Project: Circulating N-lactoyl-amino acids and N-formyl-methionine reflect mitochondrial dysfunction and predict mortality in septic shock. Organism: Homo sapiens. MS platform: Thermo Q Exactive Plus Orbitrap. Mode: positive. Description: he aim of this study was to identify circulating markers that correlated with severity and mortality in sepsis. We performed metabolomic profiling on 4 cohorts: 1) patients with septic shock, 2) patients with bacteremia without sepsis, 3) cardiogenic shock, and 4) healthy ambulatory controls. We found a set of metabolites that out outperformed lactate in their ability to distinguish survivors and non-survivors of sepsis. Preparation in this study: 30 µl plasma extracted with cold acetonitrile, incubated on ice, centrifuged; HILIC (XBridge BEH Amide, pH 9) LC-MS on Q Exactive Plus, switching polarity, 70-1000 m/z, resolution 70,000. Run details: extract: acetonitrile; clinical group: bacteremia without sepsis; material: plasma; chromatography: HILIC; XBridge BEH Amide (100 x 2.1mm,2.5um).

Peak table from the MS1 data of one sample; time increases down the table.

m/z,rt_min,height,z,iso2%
261.088,4.77,3.9e4,-,-
202.069,4.77,3.6e4,-,-
188.071,4.77,3.6e4,-,-
286.128,4.79,5.4e5,1,-
349.073,4.79,4.9e5,1,-
72.081,4.79,4.6e5,-,-
495.075,4.79,3.4e5,-,-
118.065,4.79,2.9e5,-,-
245.150,4.79,2.6e5,1,-
183.078,4.79,1.9e5,-,-
494.079,4.79,1.7e5,-,-
156.077,4.79,1.7e5,-,-
216.027,4.79,1.4e5,-,-
348.077,4.79,1.3e5,-,-
279.134,4.79,1.3e5,-,-
413.083,4.79,1.3e5,-,-
246.095,4.79,1.2e5,-,-
260.160,4.79,1.2e5,-,-
194.103,4.79,1.1e5,-,-
101.071,4.79,1.1e5,-,-
103.054,4.79,1.1e5,-,-
103.050,4.79,9.1e4,-,-
282.142,4.79,7.8e4,-,-
170.092,4.79,7.6e4,-,-
267.132,4.79,7.3e4,-,-
397.040,4.79,7.2e4,-,-
120.102,4.79,7.2e4,-,-
389.067,4.79,6.6e4,-,-
501.198,4.79,6.3e4,-,-
365.047,4.79,6.0e4,-,-
281.030,4.79,5.9e4,-,-
594.089,4.79,5.8e4,-,-
331.062,4.79,5.6e4,-,-
632.044,4.79,5.2e4,-,-
327.935,4.79,4.6e4,-,-
511.050,4.79,4.6e4,-,-
87.046,4.79,4.5e4,-,-
683.124,4.79,4.2e4,-,-
87.977,4.79,4.1e4,-,-
150.055,4.79,4.1e4,-,-
457.161,4.79,3.9e4,-,-
222.002,4.79,3.5e4,-,-
259.958,4.79,3.3e4,-,-
142.948,4.79,3.3e4,-,-
93.065,4.79,3.2e4,-,-
390.105,4.81,5.6e5,-,-
138.055,4.81,5.3e5,-,-
407.075,4.81,5.2e5,-,-
408.073,4.81,2.9e5,1,-
90.091,4.81,2.1e5,-,-
197.053,4.81,1.8e5,-,-
241.079,4.81,1.7e5,-,-
406.079,4.81,1.5e5,-,-
276.181,4.81,1.4e5,-,-
613.095,4.81,1.2e5,-,-
221.024,4.81,1.1e5,-,-
579.151,4.81,1.1e5,-,-
383.116,4.81,1.0e5,-,-
159.113,4.81,1.0e5,-,-
200.997,4.81,8.8e4,-,-
385.070,4.81,8.6e4,-,-
435.252,4.81,7.4e4,-,-
397.122,4.81,7.1e4,-,-
301.116,4.81,6.4e4,-,-
163.060,4.81,5.0e4,-,-
117.066,4.81,4.5e4,-,-
310.131,4.81,3.9e4,-,-
578.154,4.81,3.6e4,-,-
236.103,4.81,3.6e4,-,-
574.285,4.81,3.2e4,-,-
245.948,4.83,4.7e5,-,-
144.009,4.83,2.3e5,-,-
223.966,4.83,2.1e5,-,-
261.922,4.83,8.4e4,-,-
181.046,4.83,7.9e4,-,-
120.011,4.83,6.1e4,-,-
383.057,4.83,5.7e4,-,-
178.036,4.83,4.2e4,-,-
169.058,4.85,1.4e5,-,-
187.108,4.85,1.2e5,-,-
522.003,4.85,9.5e4,-,-
74.024,4.87,6.9e5,-,-
201.984,4.87,6.2e5,-,-
190.107,4.87,5.3e5,-,-
136.043,4.87,4.4e5,-,-
319.063,4.87,2.9e5,-,-
162.050,4.87,2.9e5,-,-
98.035,4.87,2.8e5,-,-
129.066,4.87,2.6e5,-,-
118.071,4.87,2.5e5,-,-
118.130,4.87,2.2e5,-,-
172.097,4.87,2.2e5,-,-
160.097,4.87,2.1e5,-,-
188.103,4.87,1.7e5,-,-
337.109,4.87,1.6e5,-,-
147.076,4.87,1.4e5,-,-
360.112,4.87,1.2e5,-,-
350.085,4.87,1.2e5,-,-
337.142,4.87,1.2e5,-,-
98.071,4.87,9.7e4,-,-
96.081,4.87,9.2e4,-,-
307.096,4.87,8.4e4,-,-
116.082,4.87,8.2e4,-,-
263.056,4.87,5.9e4,-,-
154.061,4.87,5.0e4,-,-
408.179,4.87,4.9e4,-,-
395.195,4.87,4.9e4,-,-
133.097,4.87,4.5e4,-,-
132.077,4.87,4.0e4,-,-
464.086,4.87,3.5e4,-,-
187.144,4.87,3.5e4,-,-
110.060,4.87,3.5e4,-,-
118.083,4.89,8.3e5,1,-
773.077,4.89,6.4e5,-,-
493.130,4.89,4.3e5,-,-
273.018,4.89,4.2e5,-,-
108.011,4.89,3.8e5,-,-
545.030,4.89,3.4e5,-,-
315.127,4.89,2.7e5,-,-
118.044,4.89,2.6e5,-,-
212.103,4.89,2.6e5,-,-
115.061,4.89,2.2e5,-,-
525.043,4.89,1.7e5,-,-
99.067,4.89,1.6e5,-,-
150.000,4.89,1.4e5,-,-
104.082,4.89,1.3e5,-,-
212.090,4.89,1.1e5,-,-
315.105,4.89,1.0e5,-,-
692.026,4.89,9.9e4,-,-
328.067,4.89,9.1e4,-,-
283.082,4.89,7.8e4,-,-
305.064,4.89,7.3e4,-,-
110.071,4.89,7.3e4,-,-
113.060,4.89,4.5e4,-,-
155.081,4.89,4.4e4,-,-
251.037,4.91,8.1e5,-,-
85.028,4.91,5.7e5,-,-
130.050,4.91,3.6e5,-,-
795.059,4.91,2.7e5,-,-
127.021,4.91,2.6e5,-,-
158.081,4.91,2.2e5,-,-
163.978,4.91,2.0e5,-,-
218.092,4.91,1.8e5,-,-
143.049,4.91,1.8e5,-,-
127.019,4.91,1.3e5,-,-
400.028,4.91,1.3e5,-,-
131.081,4.91,6.9e4,-,-
145.061,4.91,6.6e4,-,-
171.076,4.93,5.8e5,-,-
420.015,4.93,5.8e5,-,-
322.157,4.93,3.7e5,-,-
294.154,4.93,3.4e5,-,-
381.105,4.93,3.3e5,-,-
167.049,4.93,3.1e5,-,-
300.174,4.93,2.3e5,-,-
567.012,4.93,1.7e5,-,-
422.010,4.93,8.7e4,-,-
441.997,4.95,4.0e5,-,-
185.960,4.95,3.8e5,-,-
316.136,4.95,3.6e5,-,-
279.084,4.95,2.9e5,-,-
295.001,4.95,2.7e5,-,-
475.064,4.95,2.6e5,-,-
463.979,4.95,2.2e5,-,-
265.151,4.95,1.5e5,-,-
610.975,4.95,1.3e5,-,-
341.066,4.97,7.6e5,-,-
242.079,4.97,6.9e5,-,-
316.982,4.97,3.6e5,-,-
363.048,4.97,3.3e5,-,-
350.049,4.97,2.7e5,-,-
199.001,4.97,2.4e5,-,-
208.140,4.97,1.4e5,-,-
497.046,4.97,1.2e5,-,-
189.031,4.97,1.1e5,-,-
332.956,4.97,1.0e5,-,-
327.046,4.97,8.7e4,-,-
529.293,4.97,8.1e4,-,-
102.091,4.99,5.9e5,-,-
100.112,4.99,5.5e5,-,-
104.992,4.99,3.9e5,-,-
128.954,4.99,3.8e5,-,-
202.543,4.99,3.7e5,-,-
205.722,4.99,3.7e5,-,-
408.074,4.99,2.3e5,-,-
221.076,4.99,1.8e5,-,-
208.138,4.99,1.3e5,-,-
429.220,5.01,6.9e5,-,-
188.176,5.01,1.6e5,-,-
233.063,5.03,8.0e5,-,-
116.077,5.03,7.9e5,-,-
204.030,5.03,6.1e5,-,-
84.081,5.03,4.8e5,-,-
116.063,5.03,4.8e5,-,-
197.090,5.03,4.3e5,-,-
204.153,5.03,3.4e5,-,-
167.074,5.03,2.4e5,-,-
430.161,5.03,2.2e5,-,-
251.136,5.03,2.1e5,-,-
433.236,5.03,1.8e5,-,-
135.080,5.03,8.5e4,-,-
175.108,5.05,9.3e5,-,-
140.068,5.05,7.0e5,-,-
195.074,5.05,5.1e5,-,-
180.074,5.05,3.8e5,-,-
231.134,5.05,2.7e5,-,-
414.094,5.05,2.4e5,-,-
212.103,5.05,2.2e5,-,-
95.060,5.05,1.6e5,-,-
189.087,5.05,1.5e5,-,-
174.112,5.05,1.5e5,-,-
219.048,5.05,1.3e5,-,-
99.067,5.05,1.3e5,-,-
98.060,5.05,1.2e5,-,-
360.127,5.05,8.8e4,-,-
115.392,5.05,6.8e4,-,-
97.076,5.05,5.8e4,-,-
199.069,5.07,6.8e5,-,-
157.097,5.07,2.9e5,-,-
394.153,5.07,1.4e5,-,-
225.068,5.07,1.3e5,-,-
224.043,5.07,1.1e5,-,-
108.048,5.07,8.0e4,-,-
391.101,5.09,6.4e5,-,-
145.097,5.09,5.3e5,-,-
418.132,5.09,5.1e5,-,-
249.096,5.09,4.0e5,-,-
396.126,5.09,3.7e5,-,-
227.083,5.09,3.4e5,-,-
177.087,5.09,2.9e5,-,-
187.072,5.09,2.3e5,-,-
390.105,5.09,1.8e5,-,-
388.132,5.09,1.7e5,-,-
359.135,5.09,1.7e5,-,-
136.043,5.09,1.6e5,-,-
236.016,5.09,1.5e5,-,-
220.021,5.09,1.3e5,-,-
398.125,5.09,1.2e5,-,-
103.050,5.09,9.5e4,-,-
187.079,5.09,8.9e4,-,-
305.082,5.09,7.2e4,-,-
265.116,5.09,5.9e4,-,-
254.066,5.09,5.9e4,-,-
80.948,5.11,6.7e5,-,-
165.055,5.11,4.8e5,-,-
199.101,5.11,3.9e5,-,-
221.063,5.11,3.7e5,-,-
396.150,5.11,3.0e5,-,-
82.945,5.11,2.7e5,-,-
228.084,5.11,1.7e5,-,-
174.087,5.11,1.6e5,-,-
160.060,5.11,1.5e5,-,-
174.124,5.11,1.3e5,-,-
218.092,5.11,1.2e5,-,-
206.102,5.11,1.2e5,-,-
175.119,5.11,1.1e5,-,-
178.071,5.11,9.8e4,-,-
136.037,5.11,7.2e4,-,-
116.755,5.11,6.8e4,-,-
117.068,5.12,7.0e5,-,-
203.043,5.12,7.0e5,-,-
89.042,5.12,6.2e5,-,-
270.131,5.12,5.5e5,-,-
169.058,5.12,3.6e5,-,-
150.077,5.12,3.5e5,-,-
161.129,5.12,3.2e5,-,-
243.095,5.12,3.2e5,-,-
240.095,5.12,3.2e5,-,-
86.060,5.12,3.1e5,-,-
150.058,5.12,2.9e5,-,-
261.088,5.12,2.9e5,-,-
220.118,5.12,2.7e5,-,-
84.044,5.12,2.0e5,-,-
85.040,5.12,2.0e5,-,-
144.982,5.12,1.8e5,-,-
123.044,5.12,1.7e5,-,-
261.011,5.12,1.5e5,-,-
201.087,5.12,1.5e5,-,-
392.166,5.12,1.4e5,-,-
509.162,5.12,1.2e5,-,-
217.118,5.12,1.2e5,-,-
208.970,5.12,1.1e5,-,-
283.116,5.12,9.5e4,-,-
133.032,5.12,9.5e4,-,-
525.121,5.12,9.2e4,-,-
99.044,5.12,8.2e4,-,-
318.970,5.12,7.2e4,-,-
318.059,5.12,6.9e4,-,-
324.990,5.12,6.6e4,-,-
159.113,5.12,5.2e4,-,-
120.011,5.12,4.4e4,-,-
204.087,5.14,6.5e5,-,-
136.076,5.14,5.3e5,-,-
133.061,5.14,4.4e5,-,-
115.050,5.14,4.3e5,-,-
147.076,5.14,4.1e5,-,-
166.086,5.14,3.8e5,-,-
130.050,5.14,2.9e5,-,-
221.113,5.14,2.8e5,-,-
155.043,5.14,2.8e5,-,-
144.066,5.14,2.7e5,-,-
239.106,5.14,2.6e5,-,-
126.055,5.14,2.1e5,-,-
114.055,5.14,2.0e5,-,-
218.114,5.14,1.8e5,-,-
138.055,5.14,1.7e5,-,-
142.069,5.14,1.6e5,-,-
186.076,5.14,1.6e5,-,-
209.092,5.14,1.3e5,-,-
166.081,5.14,1.1e5,-,-
249.147,5.14,9.4e4,-,-
87.044,5.14,8.0e4,-,-
97.040,5.14,7.4e4,-,-
398.187,5.14,7.3e4,-,-
205.086,5.14,5.0e4,-,-
163.060,5.16,4.2e5,-,-
127.039,5.16,4.0e5,-,-
203.114,5.16,2.7e5,-,-
123.055,5.16,2.7e5,-,-
177.033,5.16,1.7e5,-,-
96.044,5.16,7.7e4,-,-
202.102,5.16,7.2e4,-,-
89.042,5.18,8.9e5,-,-
151.070,5.18,6.5e5,-,-
312.111,5.18,5.8e5,-,-
318.131,5.18,4.6e5,-,-
144.102,5.18,4.1e5,-,-
132.065,5.18,4.0e5,-,-
168.096,5.18,4.0e5,-,-
102.045,5.18,3.8e5,-,-
97.028,5.18,3.7e5,-,-
169.080,5.18,2.5e5,-,-
133.059,5.18,2.1e5,-,-
185.103,5.18,1.8e5,-,-
175.071,5.18,1.5e5,-,-
371.125,5.18,1.5e5,-,-
109.029,5.18,1.4e5,-,-
115.049,5.18,1.3e5,-,-
202.954,5.18,9.9e4,-,-
203.071,5.18,9.7e4,-,-
150.086,5.18,9.1e4,-,-
200.101,5.18,7.6e4,-,-
119.049,5.18,7.5e4,-,-
146.980,5.18,7.3e4,-,-
109.060,5.18,5.6e4,-,-
293.098,5.18,4.5e4,-,-
247.092,5.20,9.2e5,1,-
317.056,5.20,5.9e5,-,-
403.142,5.20,4.5e5,-,-
254.088,5.20,4.2e5,-,-
116.107,5.20,3.3e5,-,-
246.170,5.20,2.3e5,-,-
281.164,5.20,2.2e5,-,-
247.060,5.20,2.1e5,-,-
98.097,5.20,2.1e5,-,-
315.081,5.20,2.0e5,1,-
120.081,5.20,1.9e5,-,-
339.038,5.20,1.9e5,-,-
337.142,5.20,1.6e5,-,-
99.080,5.20,1.3e5,-,-
81.070,5.20,1.2e5,-,-
291.118,5.20,1.1e5,-,-
365.105,5.20,1.1e5,-,-
111.020,5.20,9.1e4,-,-
408.180,5.20,8.4e4,-,-
196.082,5.20,8.2e4,-,-
386.146,5.20,8.1e4,-,-
431.221,5.20,8.0e4,-,-
198.076,5.20,6.4e4,-,-
113.071,5.20,6.2e4,-,-
302.072,5.20,6.0e4,-,-
100.039,5.20,5.9e4,-,-
193.099,5.20,5.7e4,-,-
361.019,5.20,5.4e4,-,-
172.097,5.20,4.8e4,-,-
101.035,5.20,4.7e4,-,-
142.050,5.20,4.7e4,-,-
138.066,5.20,4.2e4,-,-
364.142,5.20,3.8e4,-,-
392.288,5.20,3.5e4,-,-
80.948,5.22,6.6e5,-,-
80.050,5.22,6.3e5,-,-
277.089,5.22,5.0e5,-,-
104.074,5.22,3.7e5,-,-
104.074,5.22,3.2e5,-,-
164.092,5.22,3.0e5,-,-
359.077,5.22,2.9e5,-,-
285.116,5.22,2.4e5,-,-
281.113,5.22,2.3e5,-,-
120.066,5.22,2.0e5,-,-
188.092,5.22,1.4e5,-,-
415.132,5.22,1.4e5,-,-
104.076,5.22,1.4e5,-,-
541.083,5.22,1.2e5,-,-
519.101,5.22,1.1e5,-,-
421.152,5.22,9.8e4,-,-
409.112,5.22,8.4e4,-,-
313.100,5.22,8.4e4,-,-
82.065,5.22,6.5e4,-,-
87.046,5.22,5.9e4,-,-
